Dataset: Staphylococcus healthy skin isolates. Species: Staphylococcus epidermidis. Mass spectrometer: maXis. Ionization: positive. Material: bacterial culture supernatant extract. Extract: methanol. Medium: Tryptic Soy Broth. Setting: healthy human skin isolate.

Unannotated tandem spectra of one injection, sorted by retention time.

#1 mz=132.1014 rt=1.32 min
- s [over 25%]: 86.096 / 132.103

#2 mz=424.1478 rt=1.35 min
- s [over 25%]: 102.057 / 120.082 / 147.073 / 229.120 / 244.129 / 277.114
- m [5 to 25%]: 110.071 / 129.101 / 136.076 / 201.085 / 210.060 / 213.101 / 223.109 / 224.091 / 241.079 / 242.088 / 245.136 / 276.131 / 277.158 / 326.142 / 327.151 / 347.152

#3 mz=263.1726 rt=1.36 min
- s [over 25%]: 157.133 / 185.129 / 244.164
- m [5 to 25%]: 86.096 / 126.053 / 129.101 / 130.087 / 158.132 / 167.081 / 171.113 / 226.157 / 245.094 / 245.167
- w [up to 5%]: 98.057 / 147.117 / 157.098 / 181.116 / 188.068 / 195.111 / 213.098 / 215.092 / 246.188

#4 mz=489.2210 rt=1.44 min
- s [over 25%]: 229.154 / 261.090
- m [5 to 25%]: 147.076 / 167.075 / 171.073 / 181.059 / 182.043 / 199.069 / 201.123 / 203.103 / 205.085 / 231.085 / 244.125 / 244.165 / 245.079 / 245.127 / 247.134 / 260.161 / 261.142 / 263.070 / 486.253 / 487.253

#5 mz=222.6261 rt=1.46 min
- s [over 25%]: 130.051 / 173.129 / 201.121
- m [5 to 25%]: 84.045 / 88.038 / 112.115 / 115.085 / 130.024 / 166.121 / 174.128 / 185.164 / 199.107 / 213.087 / 213.157 / 214.124
- w [up to 5%]: 85.048 / 86.093 / 175.132 / 177.112 / 185.133 / 201.050 / 202.139

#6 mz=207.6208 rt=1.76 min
- s [over 25%]: 115.083 / 130.049 / 143.119
- m [5 to 25%]: 84.048 / 86.093 / 116.069 / 116.088 / 129.099 / 131.059 / 143.097 / 144.120 / 166.130 / 167.134 / 171.112 / 172.110 / 189.069 / 192.064 / 194.096 / 194.120 / 199.106 / 206.050 / 206.101

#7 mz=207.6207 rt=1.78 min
- s [over 25%]: 115.090 / 130.050 / 143.081 / 143.118 / 206.051 / 206.101
- m [5 to 25%]: 84.042 / 86.094 / 129.066 / 131.061 / 132.056 / 139.132 / 155.111 / 168.096 / 172.106 / 178.054 / 181.102 / 183.148 / 189.034 / 189.092 / 198.124 / 199.123

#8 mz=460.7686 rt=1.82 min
- s [over 25%]: 129.104 / 187.102 / 217.121 / 230.112 / 231.121 / 234.108 / 235.089 / 244.129 / 245.113 / 459.254
- m [5 to 25%]: 101.069 / 130.053 / 185.095 / 199.179 / 201.125 / 215.099 / 217.090 / 227.175 / 229.117 / 246.143 / 247.126 / 458.233

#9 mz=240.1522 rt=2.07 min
- s [over 25%]: 86.094 / 110.071 / 166.062 / 223.157 / 229.153 / 234.125 / 235.120
- m [5 to 25%]: 111.076 / 116.068 / 137.042 / 138.063 / 156.076 / 167.072 / 178.133 / 190.137 / 192.031 / 199.145 / 207.169 / 217.147 / 223.074 / 227.182 / 240.150

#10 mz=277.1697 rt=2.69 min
- s [over 25%]: 86.096 / 132.101 / 167.082 / 183.147 / 184.107 / 195.075 / 211.143 / 212.102 / 229.153 / 254.165
- m [5 to 25%]: 87.097 / 184.154 / 210.162 / 213.103 / 220.138 / 230.160 / 239.137 / 263.141 / 264.133
- w [up to 5%]: 125.071 / 196.076 / 228.168

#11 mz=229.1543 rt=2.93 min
- s [over 25%]: 229.155
- m [5 to 25%]: 181.094 / 183.040 / 184.091

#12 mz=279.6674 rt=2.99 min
- s [over 25%]: 120.081 / 166.086 / 171.149 / 199.145
- m [5 to 25%]: 86.095 / 121.085 / 167.089 / 169.135 / 182.116 / 183.132 / 197.125 / 263.138 / 268.208
- w [up to 5%]: 107.054 / 154.095 / 167.119 / 172.150 / 173.146 / 201.118 / 234.121 / 252.203 / 264.141

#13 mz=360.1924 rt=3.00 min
- s [over 25%]: 263.141 / 360.190
- m [5 to 25%]: 84.049 / 86.098 / 99.062 / 116.073 / 149.057 / 167.093 / 170.082 / 185.175 / 189.123 / 197.128 / 213.115 / 229.152 / 264.137 / 311.167 / 312.203 / 320.174 / 358.204
- w [up to 5%]: 156.081 / 200.145 / 282.175

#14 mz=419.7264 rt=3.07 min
- s [over 25%]: 230.112
- m [5 to 25%]: 155.080 / 183.149 / 217.131 / 231.118 / 245.126 / 337.225 / 365.221 / 399.201
- w [up to 5%]: 116.069 / 188.146 / 213.088 / 229.153 / 230.065 / 240.168 / 246.090 / 251.146 / 252.143 / 257.130 / 302.144 / 366.233 / 397.221

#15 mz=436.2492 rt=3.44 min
- s [over 25%]: 118.086 / 185.167 / 199.110 / 213.161 / 217.133 / 227.104 / 229.119 / 245.129 / 247.123 / 284.194 / 344.183
- m [5 to 25%]: 120.077 / 169.096 / 183.144 / 215.144 / 218.138 / 229.157 / 316.166 / 326.167 / 345.178 / 381.249 / 427.245

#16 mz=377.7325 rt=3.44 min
- s [over 25%]: 229.154 / 282.197
- m [5 to 25%]: 116.070 / 169.132 / 195.145 / 197.105 / 197.129 / 219.076 / 223.146 / 225.170 / 230.155 / 234.129 / 237.174 / 263.137 / 264.145 / 265.171 / 282.168 / 290.140 / 294.156 / 296.201 / 318.130 / 362.225

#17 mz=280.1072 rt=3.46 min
- s [over 25%]: 280.107
- m [5 to 25%]: 116.064 / 155.065 / 158.065 / 165.063 / 166.083 / 171.145 / 181.081 / 182.053 / 182.081 / 185.168 / 206.087 / 208.085 / 209.092 / 221.098 / 236.118 / 237.122 / 263.170
- w [up to 5%]: 128.048 / 169.077 / 175.121 / 192.073

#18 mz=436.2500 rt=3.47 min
- s [over 25%]: 116.074 / 143.122 / 159.089 / 183.131 / 183.152 / 190.120 / 217.131 / 229.151 / 243.130 / 244.127 / 245.108 / 247.149 / 263.147 / 283.227 / 316.168 / 319.158 / 326.171 / 326.208 / 344.188 / 352.181 / 419.238 / 434.230

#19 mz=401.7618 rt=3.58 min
- s [over 25%]: 229.154
- m [5 to 25%]: 116.071 / 183.148 / 221.101 / 223.149 / 230.158 / 251.146 / 261.136 / 346.222 / 364.234 / 376.195
- w [up to 5%]: 86.095 / 166.056 / 234.103 / 235.134 / 244.128 / 249.104 / 255.170 / 259.179 / 312.168 / 324.228 / 377.208

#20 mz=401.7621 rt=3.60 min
- s [over 25%]: 229.154 / 251.153
- m [5 to 25%]: 110.067 / 116.072 / 223.141 / 223.156 / 229.110 / 230.156 / 234.122 / 244.133 / 249.095 / 252.153 / 274.091 / 356.148 / 364.186 / 364.233 / 364.260 / 365.238 / 376.195
- w [up to 5%]: 197.133 / 279.151 / 376.243

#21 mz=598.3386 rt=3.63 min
- s [over 25%]: 171.113 / 227.101 / 229.153 / 245.119 / 270.182 / 329.182 / 342.178 / 344.182 / 583.322
- m [5 to 25%]: 116.068 / 118.085 / 143.116 / 183.150 / 199.110 / 217.124 / 244.129 / 326.209 / 345.181 / 360.198 / 415.216 / 455.258 / 584.327

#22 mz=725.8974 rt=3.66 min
- s [over 25%]: 229.154 / 230.113 / 244.127 / 245.114 / 383.228
- m [5 to 25%]: 155.082 / 215.134 / 246.109 / 294.116 / 296.198 / 326.218 / 342.200 / 384.229 / 396.271 / 428.211 / 440.247 / 441.262 / 606.357 / 624.371 / 723.309 / 723.398 / 724.378

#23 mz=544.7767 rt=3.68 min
- s [over 25%]: 116.071 / 229.153 / 244.128 / 245.116 / 326.200 / 376.178 / 454.198
- m [5 to 25%]: 117.073 / 136.075 / 195.119 / 199.145 / 211.107 / 215.125 / 228.136 / 230.107 / 230.157 / 233.135 / 244.092 / 261.107 / 263.140 / 279.129 / 397.297

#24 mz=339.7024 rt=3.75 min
- s [over 25%]: 116.069 / 185.109 / 212.118 / 325.201
- m [5 to 25%]: 105.035 / 117.073 / 195.093 / 197.105 / 213.113 / 223.083 / 240.115 / 280.179 / 281.184 / 312.098 / 325.148
- w [up to 5%]: 86.094 / 149.098 / 253.093 / 293.103 / 321.118 / 326.205 / 327.136

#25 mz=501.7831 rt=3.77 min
- s [over 25%]: 229.156
- m [5 to 25%]: 86.100 / 116.071 / 183.148 / 213.120 / 213.152 / 217.127 / 223.148 / 227.105 / 228.132 / 229.111 / 229.190 / 230.110 / 230.154 / 241.149 / 326.175 / 376.227 / 383.224 / 384.228 / 388.191 / 399.200 / 428.269

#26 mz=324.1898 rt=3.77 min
- s [over 25%]: 163.143 / 207.119 / 324.187
- m [5 to 25%]: 116.071 / 169.132 / 178.083 / 179.120 / 185.160 / 199.140 / 207.092 / 209.057 / 224.092 / 225.760 / 226.114 / 246.188 / 251.214 / 266.070

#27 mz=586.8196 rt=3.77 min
- s [over 25%]: 116.069 / 120.081 / 166.087 / 229.152 / 245.114 / 392.183 / 584.323
- m [5 to 25%]: 167.086 / 171.148 / 199.110 / 199.144 / 211.137 / 217.130 / 227.100 / 244.129 / 246.128 / 247.148 / 342.182 / 344.182 / 393.183 / 472.288 / 583.330

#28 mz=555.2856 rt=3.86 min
- s [over 25%]: 120.080 / 200.140 / 215.138 / 219.111 / 219.144 / 223.106 / 227.102 / 229.156 / 236.140 / 245.123 / 247.144 / 264.134 / 360.184
- m [5 to 25%]: 116.073 / 163.049 / 217.130 / 244.126 / 316.168 / 322.178 / 326.205 / 548.271 / 553.340

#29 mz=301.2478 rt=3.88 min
- s [over 25%]: 116.070 / 175.102 / 179.059 / 247.113 / 301.244
- m [5 to 25%]: 112.067 / 120.052 / 146.059 / 166.088 / 186.132 / 197.148 / 200.169 / 245.134 / 255.159 / 257.130 / 273.194 / 275.107 / 276.111 / 277.070 / 299.232

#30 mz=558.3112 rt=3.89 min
- s [over 25%]: 215.138 / 229.155 / 236.138 / 263.140 / 264.136 / 360.191
- m [5 to 25%]: 86.083 / 116.071 / 158.063 / 171.143 / 183.143 / 219.113 / 223.090 / 237.110 / 237.143 / 244.127 / 245.113 / 265.130 / 342.166 / 344.168 / 408.146 / 520.276

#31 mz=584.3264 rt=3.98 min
- s [over 25%]: 116.071 / 143.080 / 183.146 / 211.149 / 217.142 / 229.150 / 230.114 / 231.124 / 242.147 / 245.124 / 259.120 / 326.208 / 342.180 / 344.180 / 345.184 / 356.178 / 360.191 / 361.187 / 455.265 / 469.245 / 584.324
- m [5 to 25%]: 258.131

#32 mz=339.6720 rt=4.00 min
- s [over 25%]: 116.072
- m [5 to 25%]: 118.082 / 181.097 / 181.145 / 193.125 / 195.105 / 203.079 / 209.152 / 223.087 / 230.101 / 240.055 / 241.053 / 244.116 / 244.184 / 251.101 / 258.054 / 264.144 / 298.201 / 304.161 / 309.146 / 325.122 / 325.145

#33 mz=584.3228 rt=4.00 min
- s [over 25%]: 183.149 / 211.144 / 229.157 / 231.122 / 259.114 / 326.205 / 356.168 / 360.194 / 469.254
- m [5 to 25%]: 116.068 / 209.164 / 232.123 / 260.130 / 263.141 / 264.169 / 327.216 / 344.184 / 357.143 / 357.174 / 441.261 / 470.250 / 584.317

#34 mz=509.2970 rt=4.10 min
- s [over 25%]: 281.148 / 366.238 / 394.234
- m [5 to 25%]: 116.067 / 147.069 / 176.031 / 185.072 / 194.050 / 215.108 / 217.134 / 229.155 / 239.125 / 245.124 / 255.114 / 281.100 / 282.144 / 283.157 / 326.205 / 370.142 / 392.170 / 395.236 / 509.294

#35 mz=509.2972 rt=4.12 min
- s [over 25%]: 109.102 / 227.112 / 229.152 / 245.112 / 281.144 / 394.229
- m [5 to 25%]: 106.052 / 116.075 / 168.157 / 171.147 / 211.143 / 213.118 / 255.128 / 282.148 / 292.111 / 326.204 / 342.178 / 369.081 / 383.237 / 395.211 / 490.268 / 507.295

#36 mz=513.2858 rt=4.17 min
- s [over 25%]: 116.074 / 119.065 / 171.153 / 179.106 / 199.145 / 215.143 / 228.074 / 245.111 / 246.121 / 271.133 / 285.096 / 301.133 / 335.181 / 342.173 / 380.127 / 455.289 / 472.296
- m [5 to 25%]: 101.067 / 209.089 / 315.144 / 323.125 / 398.150

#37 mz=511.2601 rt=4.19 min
- s [over 25%]: 229.159 / 245.108
- m [5 to 25%]: 98.056 / 116.066 / 120.080 / 156.086 / 183.117 / 195.110 / 206.057 / 206.080 / 246.120 / 255.116 / 267.121 / 281.165 / 283.163 / 342.184 / 388.179 / 394.245 / 455.266 / 480.250 / 495.321 / 508.275

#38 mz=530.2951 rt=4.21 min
- s [over 25%]: 116.069 / 229.153 / 244.134 / 255.109 / 283.113 / 528.357
- m [5 to 25%]: 127.055 / 130.052 / 155.078 / 156.020 / 231.102 / 232.084 / 235.121 / 274.158 / 283.182 / 286.147 / 302.153 / 321.169 / 339.205 / 399.212 / 514.939 / 528.247

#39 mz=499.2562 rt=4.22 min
- s [over 25%]: 116.069 / 215.118 / 243.111 / 271.106 / 272.105 / 499.252
- m [5 to 25%]: 120.085 / 205.072 / 229.168 / 243.073 / 245.125 / 250.126 / 317.183 / 333.095 / 338.232 / 340.265 / 366.200 / 368.147 / 374.181 / 425.275 / 444.182 / 449.208

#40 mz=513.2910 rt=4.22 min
- s [over 25%]: 116.069 / 169.075 / 199.147 / 215.140 / 229.155 / 245.120 / 252.070 / 255.116 / 465.307
- m [5 to 25%]: 169.133 / 171.143 / 185.058 / 217.120 / 235.116 / 244.126 / 246.112 / 271.172 / 306.094 / 313.127 / 342.191 / 347.188 / 404.181

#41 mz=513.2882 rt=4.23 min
- s [over 25%]: 171.150 / 199.142 / 215.138 / 216.143 / 217.132 / 223.181 / 229.154 / 245.113 / 342.188
- m [5 to 25%]: 86.091 / 148.062 / 230.107 / 243.111 / 261.153 / 294.165 / 299.197 / 342.247 / 360.171 / 369.223 / 407.144 / 447.285 / 466.313

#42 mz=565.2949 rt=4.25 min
- s [over 25%]: 193.097 / 221.091 / 230.113 / 344.183
- m [5 to 25%]: 175.086 / 194.103 / 198.130 / 199.107 / 199.145 / 222.094 / 226.119 / 229.156 / 231.114 / 245.114 / 263.127 / 326.169 / 339.197 / 371.179 / 446.200 / 455.258 / 456.273 / 468.239

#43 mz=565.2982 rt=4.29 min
- s [over 25%]: 118.088 / 171.146 / 193.100 / 198.123 / 221.087 / 226.122 / 230.109 / 245.121 / 344.161 / 344.177
- m [5 to 25%]: 133.063 / 199.148 / 226.095 / 227.102 / 229.155 / 263.159 / 301.214 / 312.175 / 339.199 / 342.173 / 427.251 / 565.290

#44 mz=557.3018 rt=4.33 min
- s [over 25%]: 245.113 / 360.190
- m [5 to 25%]: 101.071 / 116.064 / 118.089 / 133.063 / 168.124 / 197.128 / 227.183 / 229.159 / 244.131 / 246.115 / 259.160 / 259.181 / 260.180 / 263.113 / 263.134 / 264.137 / 270.184 / 342.183 / 455.259 / 456.271

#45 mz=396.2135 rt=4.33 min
- s [over 25%]: 229.154 / 325.138 / 353.136
- m [5 to 25%]: 84.044 / 149.856 / 151.061 / 157.066 / 185.075 / 201.076 / 206.054 / 211.149 / 230.072 / 231.124 / 240.058 / 253.104 / 257.067 / 258.060 / 273.134 / 304.137 / 326.148 / 331.120 / 370.189

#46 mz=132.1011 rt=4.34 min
- s [over 25%]: 86.098 / 132.103

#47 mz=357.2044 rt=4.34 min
- s [over 25%]: 229.151 / 247.118 / 248.120
- m [5 to 25%]: 95.047 / 123.082 / 162.030 / 179.054 / 193.134 / 197.130 / 226.821 / 229.047 / 237.105 / 247.095 / 273.999 / 275.116 / 296.239 / 307.057 / 314.137 / 339.224 / 340.221 / 341.219 / 355.285

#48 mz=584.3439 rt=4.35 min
- s [over 25%]: 116.071 / 211.146 / 215.138 / 216.146 / 229.133 / 229.161 / 243.153 / 244.126 / 263.145 / 342.195 / 342.225 / 344.178 / 370.206 / 437.276 / 584.342
- m [5 to 25%]: 132.102 / 169.118 / 215.050 / 221.157 / 312.182 / 427.223 / 500.292

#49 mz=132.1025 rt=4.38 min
- s [over 25%]: 86.097

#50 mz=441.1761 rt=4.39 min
- s [over 25%]: 266.128 / 294.121 / 441.173
- m [5 to 25%]: 95.090 / 167.059 / 176.108 / 181.067 / 183.137 / 185.068 / 201.121 / 201.167 / 213.063 / 229.151 / 248.115 / 249.186 / 267.133 / 268.126 / 294.090 / 295.126 / 296.088 / 326.207 / 336.190

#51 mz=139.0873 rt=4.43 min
- s [over 25%]: 91.055 / 92.063 / 95.059 / 120.041 / 121.072

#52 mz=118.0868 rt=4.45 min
- s [over 25%]: 118.084
- m [5 to 25%]: 117.079 / 118.123 / 118.146

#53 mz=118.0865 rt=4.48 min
- s [over 25%]: 118.086
- m [5 to 25%]: 118.113

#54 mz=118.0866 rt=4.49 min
- s [over 25%]: 118.087
- m [5 to 25%]: 118.126

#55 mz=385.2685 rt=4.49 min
- s [over 25%]: 112.073 / 175.113 / 367.252 / 385.267
- m [5 to 25%]: 116.064 / 167.071 / 171.150 / 175.140 / 184.095 / 186.971 / 207.052 / 208.111 / 229.165 / 251.166 / 272.161 / 280.080 / 290.195 / 296.150 / 309.119 / 323.232 / 326.136 / 350.068

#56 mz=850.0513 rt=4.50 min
- s [over 25%]: 807.994
- m [5 to 25%]: 169.139 / 212.149 / 228.905 / 229.155 / 243.209 / 268.058 / 273.118 / 294.140 / 312.209 / 344.199 / 345.197 / 360.189 / 361.198 / 364.180 / 370.074 / 424.315 / 439.160 / 483.314 / 523.968 / 675.975 / 809.021

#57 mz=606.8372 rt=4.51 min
- s [over 25%]: 245.129 / 344.181
- m [5 to 25%]: 101.071 / 120.076 / 197.124 / 199.111 / 217.124 / 227.098 / 230.110 / 240.102 / 259.180 / 287.174 / 342.183 / 343.188 / 344.132 / 345.191 / 384.223 / 427.269 / 435.250 / 455.257 / 583.323 / 584.313

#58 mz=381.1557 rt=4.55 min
- s [over 25%]: 381.157
- m [5 to 25%]: 105.031 / 106.038 / 136.079 / 144.106 / 160.048 / 160.078 / 178.059 / 192.023 / 206.050 / 217.078 / 217.154 / 229.158 / 231.069 / 251.131 / 273.106 / 273.134 / 312.126 / 335.032 / 335.117 / 347.014 / 353.251

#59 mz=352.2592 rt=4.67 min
- s [over 25%]: 110.073 / 157.082 / 352.257
- m [5 to 25%]: 95.057 / 156.084 / 196.097 / 250.266 / 255.214 / 260.242 / 289.174 / 291.221 / 293.142 / 305.105 / 306.248 / 329.061 / 346.230
- w [up to 5%]: 265.116

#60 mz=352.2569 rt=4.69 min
- s [over 25%]: 352.258
- m [5 to 25%]: 110.065 / 156.083 / 160.051 / 212.986 / 245.042 / 275.918 / 304.933 / 306.190 / 326.061

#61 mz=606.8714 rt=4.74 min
- s [over 25%]: 129.107 / 171.109 / 256.063 / 260.196 / 274.087 / 326.203 / 339.994 / 341.219 / 359.145 / 373.272 / 387.154 / 387.178 / 433.205 / 500.258 / 568.236
- m [5 to 25%]: 199.130 / 211.146 / 243.172 / 262.207 / 324.241 / 393.197 / 500.224

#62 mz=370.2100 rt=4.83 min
- s [over 25%]: 229.153 / 273.133
- m [5 to 25%]: 166.123 / 183.147 / 188.038 / 205.077 / 211.142 / 230.159 / 231.124 / 255.118 / 274.140 / 301.133 / 309.194 / 345.188 / 349.018
- w [up to 5%]: 153.089 / 181.131 / 207.063 / 231.163 / 273.056 / 273.097 / 309.981

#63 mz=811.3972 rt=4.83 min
- s [over 25%]: 183.147 / 209.089 / 229.157 / 231.111 / 254.147 / 256.875 / 276.126 / 279.113 / 294.143 / 307.110 / 325.193 / 395.206 / 633.274 / 665.265
- m [5 to 25%]: 84.030 / 130.104 / 238.057 / 420.196 / 453.345 / 567.295 / 586.350 / 625.299
